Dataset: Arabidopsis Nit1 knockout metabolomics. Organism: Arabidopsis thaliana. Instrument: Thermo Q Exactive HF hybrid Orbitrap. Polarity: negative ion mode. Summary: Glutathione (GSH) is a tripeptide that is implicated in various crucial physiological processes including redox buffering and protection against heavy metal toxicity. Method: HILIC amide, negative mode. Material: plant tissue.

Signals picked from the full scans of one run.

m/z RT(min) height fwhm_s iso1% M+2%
187.860 1.19 5.5e5 2 - -
68.013 1.19 5.3e5 8 - -
343.213 1.19 3.6e5 2 - -
189.857 1.19 3.4e5 2 - -
132.867 1.19 3.0e5 4 - -
259.816 1.19 2.6e5 3 - -
183.848 1.19 2.3e5 3 - -
167.034 1.20 1.3e6 2 8 -
151.039 1.20 4.7e5 3 - -
173.118 1.20 2.2e5 3 - -
370.070 1.21 8.8e5 3 - -
397.089 1.21 5.5e5 3 - -
270.208 1.21 5.2e5 2 - -
372.067 1.21 3.1e5 2 - -
128.034 1.22 2.0e6 2 - -
327.933 1.22 2.0e6 2 8 -
380.714 1.22 1.7e6 2 - -
226.830 1.22 1.3e6 2 - -
334.094 1.22 1.3e6 3 15 -
126.931 1.22 1.1e6 1 - -
126.898 1.22 1.0e6 2 - -
471.618 1.22 9.4e5 1 - -
115.920 1.22 9.3e5 2 - -
126.897 1.22 5.1e5 2 - -
253.810 1.22 5.1e5 2 - -
380.099 1.22 4.9e5 2 16 -
245.804 1.22 4.7e5 2 - -
274.072 1.22 3.4e5 2 - -
381.680 1.22 3.4e5 2 - -
243.160 1.22 3.0e5 2 - -
473.615 1.22 2.9e5 1 - -
161.045 1.22 2.7e5 4 - -
651.378 1.22 2.5e5 3 32 -
318.932 1.22 2.3e5 2 - -
296.953 1.22 2.2e5 1 - -
242.082 1.22 2.2e5 2 13 -
241.075 1.22 2.1e5 2 - -
316.739 1.22 1.8e6 2 - -
344.714 1.22 1.3e6 2 - -
126.879 1.22 9.6e5 2 - -
